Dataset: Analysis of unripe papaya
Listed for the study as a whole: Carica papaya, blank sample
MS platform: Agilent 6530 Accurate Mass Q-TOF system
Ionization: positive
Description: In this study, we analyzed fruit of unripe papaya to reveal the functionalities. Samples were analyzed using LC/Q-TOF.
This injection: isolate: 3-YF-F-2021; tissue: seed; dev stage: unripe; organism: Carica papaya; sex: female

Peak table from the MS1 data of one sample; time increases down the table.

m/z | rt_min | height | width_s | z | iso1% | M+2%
511.150 | 2.02 | 1.3e3 | 3 | - | - | -
276.999 | 2.02 | 1.3e3 | 6 | - | - | -
271.078 | 2.02 | 3.6e3 | 5 | - | - | -
274.584 | 2.02 | 1.4e3 | 6 | - | - | -
242.155 | 2.02 | 1.3e3 | 2 | - | - | -
519.173 | 2.02 | 2.8e3 | 3 | 1 | 37 | -
543.128 | 2.02 | 2.5e3 | 3 | - | - | -
652.223 | 2.02 | 2.0e3 | 3 | 1 | 36 | -
370.581 | 2.02 | 1.9e3 | 4 | - | - | -
289.556 | 2.02 | 1.4e3 | 2 | - | - | -
236.109 | 2.03 | 3.5e3 | 6 | - | - | -
164.067 | 2.03 | 2.5e3 | 6 | - | - | -
220.110 | 2.03 | 2.4e3 | 3 | - | - | -
698.220 | 2.03 | 2.3e3 | 4 | - | - | -
745.206 | 2.03 | 1.5e3 | 2 | 2 | 68 | -
883.749 | 2.03 | 1.3e3 | 3 | 2 | 92 | -
784.245 | 2.03 | 1.2e3 | 2 | 1 | 63 | -
369.083 | 2.03 | 1.1e3 | 5 | - | - | -
144.063 | 2.03 | 3.3e3 | 9 | - | - | -
371.096 | 2.03 | 3.1e3 | 5 | - | - | -
272.080 | 2.03 | 2.4e3 | 2 | - | - | -
146.055 | 2.03 | 2.2e3 | 5 | - | - | -
61.039 | 2.03 | 2.0e3 | 5 | - | - | -
155.019 | 2.03 | 2.0e3 | 5 | - | - | -
193.054 | 2.03 | 1.8e3 | 7 | - | - | -
740.153 | 2.03 | 1.6e3 | 4 | - | - | -
73.028 | 2.03 | 1.5e3 | 8 | - | - | -
384.082 | 2.03 | 1.3e3 | 6 | - | - | -
225.012 | 2.03 | 1.2e3 | 3 | - | - | -
55.018 | 2.03 | 1.2e3 | 4 | - | - | -
545.142 | 2.04 | 1.7e3 | 6 | - | - | -
234.991 | 2.04 | 1.2e3 | 2 | - | - | -
577.102 | 2.04 | 2.4e3 | 8 | - | - | -
396.031 | 2.04 | 2.1e3 | 6 | - | - | -
264.084 | 2.04 | 2.0e3 | 1 | - | - | -
245.049 | 2.04 | 1.5e3 | 4 | - | - | -
293.075 | 2.04 | 1.2e3 | 2 | - | - | -
295.008 | 2.04 | 1.2e3 | 4 | - | - | -
174.967 | 2.04 | 1.2e3 | 6 | - | - | -
410.046 | 2.04 | 1.2e3 | 6 | - | - | -
176.008 | 2.05 | 2.3e3 | 4 | - | - | -
275.993 | 2.05 | 1.6e3 | 5 | - | - | -
174.041 | 2.05 | 1.5e3 | 3 | - | - | -
379.088 | 2.05 | 1.4e3 | 3 | - | - | -
613.195 | 2.05 | 1.4e3 | 4 | 2 | 59 | -
182.043 | 2.05 | 1.2e3 | 5 | - | - | -
504.189 | 2.05 | 1.2e3 | 4 | - | - | -
187.105 | 2.05 | 2.3e3 | 6 | - | - | -
176.046 | 2.05 | 1.8e3 | 2 | - | - | -
531.131 | 2.05 | 1.2e3 | 7 | - | - | -
762.240 | 2.05 | 1.1e3 | 1 | - | - | -
363.113 | 2.06 | 2.8e3 | 2 | - | - | -
573.104 | 2.06 | 2.6e3 | 6 | - | - | -
86.032 | 2.06 | 1.4e3 | 3 | - | - | -
607.196 | 2.06 | 1.2e3 | 4 | - | - | -
146.115 | 2.06 | 3.0e3 | 5 | - | - | -
281.569 | 2.06 | 2.3e3 | 7 | - | - | -
415.049 | 2.06 | 1.6e3 | 6 | - | - | -
216.976 | 2.06 | 1.5e3 | 6 | - | - | -
291.110 | 2.06 | 1.4e3 | 3 | - | - | -
427.085 | 2.06 | 1.4e3 | 2 | - | - | -
272.084 | 2.07 | 2.9e3 | 5 | - | - | -
545.147 | 2.07 | 2.0e3 | 3 | - | - | -
620.201 | 2.07 | 1.4e3 | 4 | 2 | 40 | -
397.037 | 2.07 | 2.0e3 | 9 | - | - | -
125.044 | 2.07 | 1.3e3 | 6 | - | - | -
607.203 | 2.07 | 1.2e3 | 7 | - | - | -
379.093 | 2.07 | 1.2e3 | 1 | - | - | -
481.077 | 2.07 | 1.2e3 | 6 | - | - | -
463.065 | 2.08 | 3.3e3 | 10 | 1 | 35 | -
191.037 | 2.08 | 3.1e3 | 8 | - | - | -
555.165 | 2.08 | 1.7e3 | 4 | - | - | -
495.014 | 2.08 | 1.7e3 | 10 | - | - | -
174.046 | 2.08 | 1.5e3 | 2 | - | - | -
571.136 | 2.08 | 2.4e3 | 5 | - | - | -
501.123 | 2.08 | 1.6e3 | 5 | - | - | -
158.080 | 2.09 | 3.0e3 | 6 | - | - | -
277.100 | 2.09 | 2.8e3 | 7 | - | - | -
129.060 | 2.09 | 2.2e3 | 2 | - | - | -
371.168 | 2.09 | 1.8e3 | 2 | - | - | -
260.107 | 2.09 | 1.7e3 | 7 | - | - | -
270.097 | 2.09 | 1.5e3 | 2 | - | - | -
246.178 | 2.09 | 1.3e3 | 4 | - | - | -
186.967 | 2.09 | 1.1e3 | 8 | - | - | -
157.095 | 2.10 | 3.1e3 | 6 | - | - | -
637.168 | 2.10 | 2.0e3 | 2 | - | - | -
115.085 | 2.10 | 1.9e3 | 7 | - | - | -
168.058 | 2.10 | 1.4e3 | 2 | - | - | -
156.033 | 2.10 | 1.4e3 | 5 | - | - | -
182.098 | 2.10 | 1.3e3 | 3 | - | - | -
781.303 | 2.10 | 1.2e3 | 4 | - | - | -
319.146 | 2.10 | 3.4e3 | 10 | - | - | -
113.077 | 2.10 | 2.3e3 | 5 | - | - | -
114.090 | 2.10 | 2.1e3 | 6 | - | - | -
377.135 | 2.10 | 1.6e3 | 5 | 1 | 38 | -
177.006 | 2.10 | 1.6e3 | 2 | - | - | -
251.062 | 2.10 | 1.4e3 | 2 | - | - | -
443.043 | 2.10 | 1.2e3 | 8 | - | - | -
411.095 | 2.11 | 3.5e3 | 7 | 1 | 35 | -
295.101 | 2.11 | 3.3e3 | 1 | - | - | -
183.549 | 2.11 | 2.6e3 | 11 | - | - | -
649.257 | 2.11 | 2.6e3 | 4 | 1 | 27 | -
280.992 | 2.11 | 1.4e3 | 12 | - | - | -
425.171 | 2.12 | 2.6e3 | 5 | - | - | -
303.062 | 2.12 | 1.7e3 | 2 | - | - | -
161.033 | 2.12 | 3.4e3 | 5 | - | - | -
162.108 | 2.12 | 2.6e3 | 5 | - | - | -
599.270 | 2.12 | 2.3e3 | 5 | 1 | 37 | -
261.041 | 2.12 | 1.3e3 | 2 | - | - | -
286.081 | 2.12 | 1.2e3 | 2 | - | - | -
238.034 | 2.12 | 1.2e3 | 2 | - | - | -
205.042 | 2.13 | 2.0e3 | 3 | - | - | -
295.098 | 2.13 | 2.6e3 | 3 | - | - | -
487.190 | 2.13 | 1.4e3 | 6 | - | - | -
330.135 | 2.13 | 1.1e3 | 6 | - | - | -
418.188 | 2.14 | 1.6e3 | 4 | - | - | -
155.016 | 2.14 | 1.4e3 | 2 | - | - | -
575.159 | 2.14 | 1.2e3 | 4 | - | - | -
288.086 | 2.14 | 1.2e3 | 3 | - | - | -
293.166 | 2.14 | 3.0e3 | 7 | - | - | -
158.967 | 2.14 | 2.9e3 | 4 | - | - | -
219.093 | 2.14 | 1.6e3 | 3 | - | - | -
205.041 | 2.15 | 1.9e3 | 2 | - | - | -
413.104 | 2.15 | 1.6e3 | 4 | 1 | 35 | -
558.195 | 2.15 | 1.2e3 | 7 | - | - | -
189.119 | 2.15 | 1.4e3 | 4 | - | - | -
215.049 | 2.16 | 1.5e3 | 6 | - | - | -
232.124 | 2.16 | 1.8e3 | 7 | - | - | -
157.023 | 2.17 | 1.6e3 | 2 | - | - | -
219.098 | 2.17 | 1.5e3 | 1 | - | - | -
243.088 | 2.17 | 1.4e3 | 3 | - | - | -
124.036 | 2.17 | 2.9e3 | 5 | - | - | -
443.115 | 2.17 | 1.3e3 | 5 | - | - | -
506.166 | 2.17 | 2.4e3 | 8 | 1 | 31 | -
128.102 | 2.17 | 1.5e3 | 5 | - | - | -
233.056 | 2.17 | 1.2e3 | 2 | - | - | -
203.102 | 2.18 | 1.6e3 | 4 | - | - | -
151.074 | 2.18 | 1.6e3 | 5 | - | - | -
142.045 | 2.18 | 1.4e3 | 3 | - | - | -
128.951 | 2.18 | 1.3e3 | 3 | - | - | -
260.110 | 2.18 | 1.2e3 | 3 | - | - | -
225.070 | 2.18 | 1.5e3 | 6 | - | - | -
301.012 | 2.18 | 1.5e3 | 4 | - | - | -
87.049 | 2.19 | 2.9e3 | 5 | - | - | -
151.077 | 2.19 | 1.7e3 | 3 | - | - | -
140.953 | 2.19 | 1.4e3 | 5 | - | - | -
182.981 | 2.19 | 1.3e3 | 6 | - | - | -
307.144 | 2.19 | 3.1e3 | 3 | - | - | -
228.106 | 2.19 | 1.7e3 | 4 | - | - | -
265.019 | 2.19 | 1.6e3 | 6 | - | - | -
247.038 | 2.19 | 1.5e3 | 2 | - | - | -
112.007 | 2.19 | 1.5e3 | 2 | - | - | -
281.062 | 2.19 | 1.4e3 | 2 | - | - | -
111.040 | 2.19 | 1.3e3 | 2 | - | - | -
215.097 | 2.19 | 1.2e3 | 3 | - | - | -
310.123 | 2.19 | 1.2e3 | 3 | - | - | -
128.069 | 2.19 | 3.0e3 | 6 | - | - | -
117.062 | 2.19 | 1.5e3 | 3 | - | - | -
128.028 | 2.19 | 1.2e3 | 1 | - | - | -
225.064 | 2.20 | 1.8e3 | 4 | - | - | -
161.976 | 2.20 | 1.4e3 | 6 | - | - | -
411.088 | 2.20 | 1.5e3 | 4 | - | - | -
343.115 | 2.20 | 1.4e3 | 2 | - | - | -
247.041 | 2.21 | 2.5e3 | 5 | - | - | -
274.183 | 2.21 | 2.3e3 | 5 | - | - | -
217.116 | 2.21 | 1.2e3 | 7 | - | - | -
207.049 | 2.22 | 3.6e3 | 6 | - | - | -
143.027 | 2.22 | 3.0e3 | 5 | - | - | -
125.069 | 2.22 | 1.5e3 | 4 | - | - | -
158.005 | 2.22 | 1.4e3 | 1 | - | - | -
164.073 | 2.22 | 1.3e3 | 3 | - | - | -
306.133 | 2.22 | 1.8e3 | 5 | - | - | -
312.125 | 2.22 | 1.3e3 | 3 | - | - | -
212.109 | 2.22 | 2.0e3 | 4 | - | - | -
122.962 | 2.22 | 1.9e3 | 12 | - | - | -
161.041 | 2.23 | 2.6e3 | 4 | - | - | -
111.009 | 2.23 | 1.6e3 | 5 | - | - | -
130.966 | 2.23 | 1.5e3 | 9 | - | - | -
151.034 | 2.24 | 3.6e3 | 8 | - | - | -
187.106 | 2.24 | 2.3e3 | 4 | - | - | -
161.037 | 2.24 | 3.2e3 | 3 | - | - | -
149.951 | 2.24 | 2.0e3 | 10 | - | - | -
211.076 | 2.24 | 1.3e3 | 2 | - | - | -
232.119 | 2.24 | 1.7e3 | 5 | - | - | -
184.066 | 2.24 | 1.3e3 | 3 | - | - | -
168.050 | 2.25 | 2.3e3 | 10 | - | - | -
116.033 | 2.25 | 1.2e3 | 10 | - | - | -
367.168 | 2.26 | 1.6e3 | 4 | - | - | -
247.043 | 2.26 | 1.6e3 | 1 | - | - | -
245.108 | 2.26 | 1.3e3 | 1 | - | - | -
128.028 | 2.26 | 1.1e3 | 3 | - | - | -
158.965 | 2.26 | 3.6e3 | 6 | - | - | -
233.047 | 2.26 | 1.8e3 | 4 | - | - | -
84.959 | 2.26 | 1.7e3 | 9 | - | - | -
287.026 | 2.26 | 1.5e3 | 5 | - | - | -
300.124 | 2.26 | 1.4e3 | 4 | - | - | -
214.035 | 2.26 | 1.3e3 | 2 | - | - | -
211.080 | 2.26 | 1.2e3 | 1 | - | - | -
112.038 | 2.27 | 2.8e3 | 4 | - | - | -
97.968 | 2.27 | 2.5e3 | 13 | - | - | -
